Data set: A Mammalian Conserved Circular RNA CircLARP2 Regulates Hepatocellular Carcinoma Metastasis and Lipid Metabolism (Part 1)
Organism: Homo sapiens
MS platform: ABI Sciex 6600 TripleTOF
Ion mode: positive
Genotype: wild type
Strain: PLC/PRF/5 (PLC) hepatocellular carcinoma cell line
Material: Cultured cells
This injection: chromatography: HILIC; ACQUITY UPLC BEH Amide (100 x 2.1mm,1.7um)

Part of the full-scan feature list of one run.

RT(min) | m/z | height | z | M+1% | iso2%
10.18 | 655.5645 | 1.7e7 | 1 | 41 | -
10.18 | 609.5223 | 1.6e7 | - | - | -
10.18 | 1536.1715 | 1.5e7 | 1 | 92 | 107
10.18 | 1540.1719 | 1.4e7 | 1 | 108 | 38
10.18 | 1562.1873 | 1.1e7 | 1 | 96 | 65
10.18 | 1052.7072 | 8.6e6 | 1 | 73 | -
10.18 | 1492.1614 | 7.6e6 | - | - | -
10.18 | 1567.1843 | 7.4e6 | - | - | -
10.18 | 613.5166 | 4.8e6 | - | - | -
10.19 | 1450.1204 | 2.9e6 | - | - | -
10.20 | 548.5389 | 3.8e6 | - | - | -
10.20 | 915.5929 | 3.0e6 | - | - | -
10.20 | 1549.1674 | 2.3e6 | - | - | -
10.22 | 1539.1883 | 1.1e7 | - | - | -
10.22 | 1588.2025 | 9.0e6 | 1 | 67 | 54
10.22 | 341.3046 | 5.7e6 | - | - | -
10.22 | 264.2680 | 1.8e6 | - | - | -
10.23 | 830.6031 | 1.5e7 | - | - | -
10.23 | 934.6349 | 1.1e7 | 1 | 43 | -
10.23 | 648.4952 | 1.1e7 | 1 | 37 | -
10.23 | 1566.1832 | 8.5e6 | - | - | -
10.23 | 1568.1699 | 4.9e6 | - | - | -
10.23 | 635.5387 | 3.5e6 | - | - | -
10.23 | 1452.1320 | 3.4e6 | - | - | -
10.23 | 819.5704 | 3.0e6 | - | - | -
10.23 | 1655.1108 | 2.5e6 | 1 | 119 | -
10.23 | 932.6201 | 2.5e6 | - | - | -
10.24 | 911.5599 | 8.6e6 | 1 | 43 | -
10.24 | 707.5386 | 3.7e6 | - | - | -
10.26 | 1552.1661 | 1.6e7 | 1 | 79 | 62
10.26 | 831.6065 | 9.9e6 | - | - | -
10.26 | 764.6142 | 7.5e6 | 1 | 59 | -
10.26 | 1628.1945 | 7.0e6 | 1 | 72 | 59
10.26 | 1604.1912 | 5.8e6 | 1 | 68 | 82
10.26 | 1602.1824 | 4.7e6 | - | - | -
10.26 | 577.5178 | 4.0e6 | - | - | -
10.26 | 1592.1928 | 3.4e6 | - | - | -
10.26 | 886.6318 | 2.6e6 | - | - | -
10.26 | 652.5358 | 2.2e6 | - | - | -
10.27 | 1578.1803 | 1.1e7 | - | - | -
10.27 | 856.5810 | 8.9e6 | 1 | 51 | -
10.27 | 818.5668 | 6.4e6 | - | - | -
10.28 | 806.5653 | 6.8e6 | 1 | 56 | -
10.28 | 720.6060 | 6.5e6 | 1 | 43 | -
10.28 | 1576.1579 | 4.2e6 | 1 | 86 | -
10.28 | 1569.1649 | 4.1e6 | - | - | -
10.28 | 547.3988 | 4.1e6 | - | - | -
10.28 | 570.5444 | 3.1e6 | - | - | -
10.28 | 894.6046 | 3.0e6 | - | - | -
10.28 | 520.5079 | 2.4e6 | - | - | -
10.30 | 1603.1841 | 5.3e6 | - | - | -
10.30 | 1668.1897 | 3.7e6 | 1 | 138 | -
10.30 | 578.5213 | 2.3e6 | - | - | -
10.31 | 617.5490 | 2.7e7 | 1 | 35 | -
10.31 | 1442.0923 | 1.2e7 | 1 | 75 | 44
10.31 | 1579.1867 | 1.0e7 | 1 | 53 | -
10.31 | 1558.1145 | 1.0e7 | 1 | 118 | -
10.31 | 1618.1766 | 5.7e6 | 1 | 101 | 77
10.31 | 1466.0596 | 5.2e6 | 1 | 96 | -
10.31 | 1645.1925 | 3.3e6 | - | - | -
10.32 | 746.5119 | 1.3e7 | 1 | 48 | -
10.32 | 1508.1042 | 1.2e7 | 1 | 109 | -
10.32 | 311.2572 | 8.5e6 | - | - | -
10.32 | 365.2639 | 8.5e6 | - | - | -
10.32 | 1496.1080 | 4.4e6 | - | - | -
10.32 | 434.2656 | 4.0e6 | - | - | -
10.32 | 1594.1785 | 3.7e6 | - | - | -
10.32 | 554.5498 | 3.6e6 | - | - | -
10.32 | 1522.1246 | 3.2e6 | - | - | -
10.33 | 1398.0308 | 2.4e7 | 1 | 68 | 35
10.33 | 533.4921 | 1.9e7 | 1 | 35 | -
10.33 | 792.5519 | 1.7e7 | 1 | 48 | -
10.33 | 1428.0419 | 7.4e6 | 1 | 87 | -
10.33 | 651.5329 | 4.6e6 | - | - | -
10.33 | 485.2848 | 4.1e6 | - | - | -
10.34 | 1469.1113 | 8.4e6 | - | - | -
10.34 | 1560.1304 | 7.4e6 | - | - | -
10.34 | 1621.1904 | 2.5e6 | - | - | -
10.35 | 1534.1161 | 7.6e6 | 1 | 92 | -
10.35 | 1492.0774 | 4.5e6 | - | - | -
10.35 | 279.2676 | 3.6e6 | - | - | -
10.35 | 438.2968 | 3.4e6 | - | - | -
10.35 | 280.2631 | 1.9e6 | - | - | -
10.37 | 361.2729 | 2.9e7 | 1 | 32 | -
10.37 | 768.5520 | 2.9e7 | 1 | 50 | -
10.37 | 266.2837 | 1.9e7 | 1 | 12 | -
10.37 | 484.2814 | 1.7e7 | - | - | -
10.37 | 1424.0437 | 1.4e7 | 1 | 83 | 49
10.37 | 627.5333 | 1.2e7 | 1 | 36 | -
10.37 | 613.5180 | 1.0e7 | 1 | 52 | -
10.37 | 772.5229 | 8.5e6 | 1 | 43 | -
10.37 | 1454.0572 | 6.7e6 | 1 | 84 | -
10.37 | 330.2784 | 5.9e6 | - | - | -
10.37 | 621.5225 | 5.2e6 | - | - | -
10.37 | 1489.1744 | 4.6e6 | - | - | -
10.37 | 1523.1304 | 3.2e6 | - | - | -
10.37 | 560.5110 | 2.3e6 | - | - | -
10.38 | 740.5456 | 2.4e7 | 1 | 46 | -
10.38 | 723.5179 | 1.5e7 | - | - | -
10.38 | 1449.1470 | 2.9e6 | - | - | -
10.39 | 701.5294 | 2.9e7 | - | - | -
10.39 | 1458.0862 | 2.2e7 | 1 | 72 | 44
10.39 | 1500.0762 | 1.7e7 | 1 | 85 | 36
10.39 | 387.2885 | 1.6e7 | 1 | 35 | -
10.39 | 756.5489 | 1.6e7 | - | - | -
10.39 | 1544.1607 | 9.6e6 | 1 | 75 | -
10.39 | 1438.1181 | 8.9e6 | 1 | 111 | 58
10.39 | 510.2967 | 7.1e6 | - | - | -
10.39 | 1527.1548 | 6.7e6 | - | - | -
10.39 | 1561.1369 | 6.2e6 | - | - | -
10.39 | 833.6226 | 5.8e6 | - | - | -
10.39 | 1452.1348 | 5.4e6 | 1 | 105 | -
10.39 | 1408.0741 | 3.8e6 | - | - | -
10.39 | 1556.1852 | 3.5e6 | - | - | -
10.39 | 1595.1820 | 3.3e6 | - | - | -
10.40 | 1478.1508 | 1.8e7 | 1 | 102 | 47
10.40 | 1480.0652 | 6.3e6 | - | - | -
10.40 | 1518.1332 | 4.6e6 | - | - | -
10.40 | 753.5867 | 3.2e6 | - | - | -
10.40 | 639.5324 | 3.2e6 | - | - | -
10.40 | 1475.1648 | 2.6e6 | - | - | -
10.41 | 1484.1031 | 3.0e7 | 1 | 86 | 51
10.41 | 757.5906 | 6.8e6 | - | - | -
10.41 | 1434.0888 | 4.7e6 | 1 | 77 | -
10.43 | 1504.1657 | 1.9e7 | 1 | 87 | 47
10.43 | 1466.1740 | 1.8e7 | 1 | 34 | -
10.43 | 780.5525 | 1.2e7 | 1 | 53 | -
10.43 | 1503.1532 | 1.1e7 | - | - | -
10.43 | 1464.1307 | 1.1e7 | - | - | -
10.43 | 1570.1770 | 1.0e7 | 1 | 106 | 62
10.43 | 832.6211 | 9.9e6 | - | - | -
10.43 | 390.2760 | 9.8e6 | - | - | -
10.43 | 559.5074 | 8.3e6 | - | - | -
10.43 | 1477.1418 | 6.0e6 | - | - | -
10.43 | 757.5528 | 5.8e6 | - | - | -
10.43 | 865.5788 | 5.1e6 | - | - | -
10.43 | 635.5379 | 4.3e6 | - | - | -
10.44 | 1596.1905 | 7.9e6 | 1 | 109 | -
10.44 | 702.5327 | 5.6e6 | - | - | -
10.45 | 890.6555 | 7.5e6 | - | - | -
10.45 | 783.6077 | 4.7e6 | - | - | -
10.46 | 782.5655 | 2.7e7 | - | - | -
10.46 | 1510.1191 | 2.6e7 | 1 | 88 | 43
10.46 | 1491.1815 | 2.0e7 | 1 | 94 | 52
10.46 | 1528.1655 | 1.4e7 | 1 | 91 | 87
10.46 | 1532.1679 | 1.2e7 | - | - | -
10.46 | 643.5650 | 8.7e6 | - | - | -
10.46 | 757.6224 | 8.2e6 | - | - | -
10.46 | 1536.1353 | 7.3e6 | 1 | 69 | -
10.50 | 217.9270 | 4.7e6 | - | - | -
10.51 | 783.5683 | 1.3e7 | - | - | -
10.51 | 1525.1755 | 9.1e6 | - | - | -
10.57 | 707.5764 | 1.4e7 | - | - | -
10.57 | 765.5993 | 8.3e6 | - | - | -
10.58 | 217.9247 | 5.2e6 | - | - | -
10.59 | 1571.1788 | 9.8e6 | - | - | -
10.61 | 1570.1757 | 1.0e7 | - | - | -
10.61 | 1530.1775 | 5.5e6 | - | - | -
10.62 | 1552.1279 | 2.6e7 | 1 | 95 | 54
10.62 | 783.6370 | 5.3e6 | - | - | -
10.62 | 700.5260 | 2.2e7 | 1 | 47 | -
10.62 | 763.5489 | 9.9e6 | - | - | -
10.63 | 846.6349 | 6.0e6 | - | - | -
10.63 | 757.6226 | 5.6e6 | - | - | -
10.64 | 632.5679 | 8.4e6 | - | - | -
10.64 | 217.9211 | 3.9e6 | - | - | -
10.64 | 1596.1910 | 1.5e7 | 1 | 76 | -
10.64 | 791.6136 | 5.2e6 | - | - | -
10.64 | 1584.0983 | 5.0e6 | - | - | -
10.65 | 818.5674 | 1.4e7 | 1 | 61 | -
10.65 | 712.5263 | 5.6e6 | - | - | -
10.67 | 1622.2092 | 9.6e6 | 1 | 83 | 80
10.67 | 1492.1640 | 6.9e6 | 1 | 81 | -
10.68 | 742.5364 | 1.7e7 | 1 | 58 | -
10.68 | 601.5177 | 7.4e6 | - | - | -
10.69 | 795.5629 | 1.1e7 | - | - | -
10.69 | 784.5810 | 7.2e6 | - | - | -
10.69 | 864.6362 | 5.1e6 | - | - | -
10.69 | 523.5173 | 3.4e6 | - | - | -
10.70 | 502.4972 | 2.8e7 | 1 | 46 | -
10.70 | 635.5386 | 4.6e6 | - | - | -
10.70 | 731.5416 | 3.4e6 | - | - | -
10.71 | 735.6004 | 5.0e6 | - | - | -
10.71 | 252.2679 | 4.6e6 | - | - | -
10.72 | 606.5524 | 2.3e7 | 1 | 27 | -
10.72 | 1563.1528 | 5.4e6 | 1 | 75 | -
10.72 | 490.4972 | 5.1e6 | - | - | -
10.72 | 816.5748 | 5.0e6 | - | - | -
10.72 | 560.5005 | 4.9e6 | - | - | -
10.72 | 785.5860 | 4.7e6 | - | - | -
10.73 | 1518.1807 | 1.8e7 | 1 | 87 | -
10.73 | 863.6325 | 1.2e7 | - | - | -
10.73 | 282.2783 | 9.2e6 | - | - | -
10.73 | 1556.1927 | 8.2e6 | 1 | 109 | -
10.73 | 1524.1434 | 4.9e6 | 1 | 83 | -
10.73 | 597.5225 | 3.8e6 | - | - | -
10.74 | 1537.1372 | 9.6e6 | 1 | 79 | -
10.74 | 1544.1931 | 5.8e6 | 1 | 98 | -
10.74 | 1555.1538 | 5.7e6 | - | - | -
10.75 | 772.5783 | 1.6e7 | 1 | 49 | -
10.75 | 627.5334 | 1.5e7 | 1 | 47 | -
10.75 | 742.5721 | 6.6e6 | 1 | 55 | -
10.75 | 792.5856 | 3.6e6 | - | - | -
10.75 | 798.5378 | 3.2e6 | - | - | -
10.76 | 808.6201 | 1.9e7 | 1 | 36 | -
10.76 | 782.5649 | 1.8e7 | - | - | -
10.76 | 764.5579 | 1.7e7 | 1 | 52 | -
10.76 | 494.5648 | 5.9e6 | - | - | -
10.76 | 674.5097 | 5.3e6 | - | - | -
10.76 | 1510.1220 | 4.4e6 | 1 | 107 | -
10.76 | 643.5639 | 4.0e6 | - | - | -
10.76 | 746.5980 | 3.7e6 | - | - | -
10.76 | 762.6313 | 3.7e6 | - | - | -
10.76 | 1584.2113 | 2.8e6 | - | - | -
10.76 | 752.5916 | 2.5e6 | - | - | -
10.79 | 1604.1966 | 1.7e7 | 1 | 111 | 70
10.79 | 551.5022 | 1.3e7 | 1 | 40 | -
10.79 | 802.5721 | 1.3e7 | 1 | 48 | 27
10.79 | 1578.1814 | 9.2e6 | - | - | -
10.79 | 780.5880 | 3.9e6 | - | - | -
10.79 | 772.5236 | 3.6e6 | - | - | -
10.79 | 807.6072 | 3.3e6 | - | - | -
10.79 | 806.5661 | 2.8e6 | - | - | -
10.80 | 692.5210 | 2.6e7 | 1 | 48 | 11
10.80 | 1534.1770 | 2.3e7 | - | - | -
10.80 | 844.6197 | 1.8e7 | 1 | 56 | -
10.80 | 888.6463 | 1.6e7 | 1 | 63 | 31
10.80 | 609.5224 | 1.1e7 | 1 | 47 | -
10.80 | 1580.1936 | 1.1e7 | 1 | 62 | -
10.80 | 1508.1617 | 1.0e7 | 1 | 112 | -
10.80 | 840.5847 | 6.8e6 | 1 | 56 | -
10.80 | 1566.1797 | 4.9e6 | 1 | 94 | 84
10.80 | 387.2884 | 3.7e6 | - | - | -
10.81 | 891.5934 | 7.2e6 | 1 | 69 | -
10.81 | 756.5518 | 7.0e6 | - | - | -
10.81 | 716.5562 | 5.2e6 | - | - | -
10.81 | 364.2602 | 4.8e6 | - | - | -
10.81 | 764.6127 | 4.1e6 | - | - | -
10.81 | 851.6321 | 4.0e6 | - | - | -
10.81 | 746.6260 | 3.9e6 | - | - | -
10.81 | 1516.1611 | 3.4e6 | - | - | -
10.81 | 816.6265 | 3.0e6 | - | - | -
10.81 | 1630.2117 | 2.8e6 | 1 | 116 | -
10.83 | 1598.2071 | 1.3e7 | 1 | 118 | 53
10.83 | 1554.1831 | 9.2e6 | 1 | 104 | -
10.83 | 834.5970 | 7.0e6 | 1 | 58 | -
10.83 | 1512.1303 | 4.5e6 | - | - | -
10.83 | 1528.1612 | 4.4e6 | 1 | 91 | -
10.83 | 662.5102 | 3.4e6 | - | - | -
10.84 | 1535.1802 | 2.3e7 | - | - | -
10.84 | 1560.1933 | 1.8e7 | 1 | 97 | 56
10.84 | 908.6205 | 9.0e6 | 1 | 57 | -
10.84 | 585.5227 | 6.0e6 | - | - | -
10.84 | 1586.2047 | 6.0e6 | 1 | 92 | 58
10.84 | 1542.1794 | 4.2e6 | 1 | 66 | -
10.84 | 1592.1974 | 3.4e6 | 1 | 76 | -
10.84 | 1558.1969 | 3.3e6 | - | - | -
10.84 | 1526.1167 | 2.4e6 | - | - | -
10.85 | 758.5670 | 1.1e7 | - | - | -
10.85 | 1468.0713 | 6.3e6 | 1 | 56 | -
10.85 | 1466.1068 | 5.4e6 | 1 | 72 | -
10.85 | 736.5740 | 4.4e6 | - | - | -
10.85 | 1487.1180 | 3.5e6 | - | - | -
10.85 | 1609.1217 | 2.7e6 | - | - | -
10.85 | 936.6502 | 2.5e6 | - | - | -
10.86 | 740.5182 | 1.3e7 | - | - | -
10.86 | 745.6210 | 6.0e6 | - | - | -
10.86 | 874.6303 | 4.0e6 | - | - | -
10.86 | 757.5567 | 3.5e6 | - | - | -
10.86 | 1569.1968 | 2.2e6 | 1 | 126 | -
10.87 | 546.5233 | 1.7e7 | 1 | 42 | -
10.87 | 564.5340 | 3.8e6 | - | - | -
10.88 | 1504.1300 | 3.0e7 | 1 | 85 | 42
10.88 | 1478.1137 | 1.8e7 | 1 | 79 | 47
10.88 | 848.6142 | 1.2e7 | 1 | 69 | -
10.88 | 1444.0717 | 8.0e6 | 1 | 99 | -
10.88 | 1458.0514 | 5.8e6 | 1 | 80 | -
10.88 | 262.2523 | 3.0e6 | - | - | -
10.89 | 710.5914 | 1.9e7 | 1 | 44 | -
10.89 | 1492.1302 | 1.8e7 | - | - | -
10.89 | 1539.1454 | 4.3e6 | - | - | -
10.89 | 1495.0921 | 2.3e6 | - | - | -
10.90 | 736.5411 | 3.0e7 | 1 | 54 | -
10.90 | 798.5941 | 3.0e7 | 1 | 55 | -
10.90 | 723.5094 | 2.4e7 | 1 | 51 | -
10.90 | 551.3275 | 2.1e7 | 1 | 41 | -
10.90 | 495.2648 | 1.6e7 | 1 | 35 | -
10.90 | 308.2940 | 1.1e7 | 1 | 30 | -
10.90 | 728.6020 | 9.9e6 | 1 | 51 | -
10.90 | 548.5390 | 8.9e6 | 1 | 41 | -
10.90 | 741.5218 | 8.3e6 | - | - | -
10.90 | 1380.9838 | 6.9e6 | 1 | 96 | 53
10.90 | 439.2024 | 5.2e6 | - | - | -
10.90 | 313.2729 | 5.1e6 | - | - | -
10.90 | 690.5351 | 4.9e6 | - | - | -
10.90 | 707.4917 | 4.5e6 | - | - | -
10.92 | 1406.0564 | 5.9e6 | 1 | 97 | -
10.92 | 832.6202 | 3.7e6 | - | - | -
10.92 | 547.5072 | 3.6e6 | - | - | -
10.92 | 383.1398 | 3.3e6 | - | - | -
10.93 | 1493.1339 | 1.6e7 | 1 | 56 | -
10.93 | 1342.9246 | 9.9e6 | 1 | 86 | -
10.93 | 1457.0726 | 5.5e6 | - | - | -
10.93 | 722.5500 | 3.6e6 | - | - | -
10.94 | 824.6115 | 1.7e7 | 1 | 55 | -
10.94 | 1530.1475 | 1.5e7 | 1 | 86 | 43
10.94 | 1542.1421 | 8.6e6 | 1 | 97 | -
10.94 | 703.5727 | 6.0e6 | - | - | -
10.94 | 1528.1293 | 5.4e6 | 1 | 81 | -
10.94 | 1483.0859 | 4.4e6 | 1 | 81 | -
10.95 | 850.6286 | 7.0e6 | 1 | 47 | -
10.96 | 1536.0960 | 2.2e7 | 1 | 124 | 86
10.96 | 1554.1460 | 1.1e7 | 1 | 76 | 74
10.96 | 806.6049 | 6.7e6 | - | - | -
10.96 | 339.2887 | 6.3e6 | - | - | -
10.96 | 1562.1101 | 5.3e6 | - | - | -
10.96 | 1471.0891 | 3.6e6 | - | - | -
10.97 | 1490.1013 | 3.0e7 | - | - | -
10.97 | 1518.1465 | 8.3e6 | 1 | 115 | -
10.97 | 341.3045 | 5.1e6 | - | - | -
10.97 | 838.5193 | 3.1e6 | - | - | -
10.97 | 1533.1588 | 2.1e6 | - | - | -
10.99 | 759.6359 | 2.4e6 | - | - | -
11.00 | 653.5489 | 2.7e7 | 1 | 46 | -
11.00 | 862.6300 | 2.5e7 | 1 | 57 | 18
11.00 | 714.5411 | 1.3e7 | 1 | 52 | -
11.00 | 740.5524 | 7.4e6 | - | - | -
11.00 | 657.5810 | 5.5e6 | - | - | -
11.00 | 767.5365 | 5.3e6 | - | - | -
11.00 | 1563.1150 | 5.1e6 | - | - | -
11.01 | 1491.1039 | 1.0e7 | - | - | -
11.01 | 1478.1456 | 9.8e6 | 1 | 86 | 43
11.01 | 1540.1126 | 6.8e6 | - | - | -
11.01 | 478.3283 | 5.1e6 | - | - | -
11.01 | 1557.1707 | 4.6e6 | - | - | -
11.01 | 1470.0864 | 4.5e6 | - | - | -
11.02 | 750.5894 | 1.7e7 | - | - | -
11.04 | 1466.9070 | 2.5e7 | 1 | 76 | 38
11.04 | 1505.1660 | 1.6e7 | - | - | -
11.04 | 1496.1020 | 4.4e6 | 1 | 73 | -
11.05 | 1530.1821 | 1.6e7 | 1 | 116 | 53
11.05 | 1493.1716 | 1.5e7 | - | - | -
11.05 | 766.5331 | 8.8e6 | - | - | -
11.05 | 1448.8942 | 3.0e6 | - | - | -
11.05 | 480.3438 | 2.8e6 | - | - | -
11.06 | 753.5609 | 2.5e7 | - | - | -
11.06 | 829.6758 | 1.3e7 | 1 | 41 | -
11.06 | 799.6303 | 3.3e6 | - | - | -
11.06 | 813.6638 | 3.1e6 | - | - | -
11.08 | 1556.1979 | 2.0e7 | 1 | 108 | 54
11.08 | 1440.8912 | 9.1e6 | 1 | 76 | -
11.08 | 1583.2131 | 8.0e6 | - | - | -
11.08 | 706.5374 | 4.8e6 | - | - | -
11.08 | 1587.2106 | 4.5e6 | - | - | -
11.09 | 766.5700 | 2.6e7 | 1 | 54 | -
11.09 | 1538.1870 | 1.6e7 | 1 | 116 | 107
11.09 | 1566.2140 | 1.3e7 | 1 | 76 | -
11.09 | 1521.1853 | 1.2e7 | - | - | -
11.09 | 504.3437 | 6.8e6 | - | - | -
11.09 | 1564.1930 | 6.4e6 | 1 | 106 | -
11.09 | 1512.1393 | 6.0e6 | - | - | -
11.09 | 1569.2063 | 5.4e6 | - | - | -
11.09 | 282.2784 | 3.3e6 | - | - | -
11.09 | 1534.1855 | 3.3e6 | - | - | -
11.09 | 264.2680 | 2.2e6 | - | - | -
11.12 | 1544.2003 | 2.9e7 | 1 | 93 | -
11.12 | 537.5347 | 1.3e7 | 1 | 32 | -
11.12 | 1548.1926 | 9.2e6 | 1 | 102 | -
11.12 | 1263.8277 | 9.0e6 | 1 | 67 | -
11.12 | 522.5233 | 6.5e6 | - | - | -
11.12 | 793.5882 | 4.4e6 | - | - | -
11.12 | 645.5807 | 4.1e6 | - | - | -
11.12 | 803.6624 | 4.1e6 | - | - | -
11.12 | 1594.2178 | 3.7e6 | - | - | -
11.12 | 791.5723 | 3.1e6 | - | - | -
11.14 | 540.5341 | 2.5e7 | 1 | 55 | -
11.15 | 848.6497 | 2.6e7 | 1 | 70 | -
11.15 | 392.2914 | 9.4e6 | - | - | -
11.15 | 1570.2115 | 7.4e6 | 1 | 100 | 37
11.15 | 294.3147 | 4.2e6 | - | - | -
11.15 | 1592.2231 | 2.9e6 | - | - | -
11.16 | 1546.2066 | 2.0e7 | - | - | -
11.16 | 797.6561 | 1.7e7 | 1 | 48 | -
11.16 | 385.2728 | 1.2e7 | - | - | -
11.16 | 1440.1680 | 1.1e7 | 1 | 71 | -
11.16 | 1550.1500 | 8.7e6 | 1 | 81 | -
11.16 | 1553.1076 | 7.7e6 | - | - | -
11.16 | 1574.2054 | 4.8e6 | 1 | 99 | -
11.16 | 809.6202 | 3.5e6 | - | - | -
11.17 | 1541.2046 | 1.4e7 | - | - | -
11.17 | 742.5695 | 7.1e6 | - | - | -
11.17 | 1577.1702 | 5.5e6 | - | - | -
11.17 | 832.6204 | 4.7e6 | - | - | -
11.19 | 802.5739 | 9.3e6 | 1 | 66 | -
11.19 | 508.2814 | 5.1e6 | - | - | -
11.19 | 798.5378 | 4.6e6 | - | - | -
11.20 | 1522.1584 | 1.6e7 | 1 | 105 | -
11.20 | 1533.1983 | 6.1e6 | - | - | -
11.20 | 611.5389 | 4.9e6 | - | - | -
11.20 | 217.9215 | 3.9e6 | - | - | -
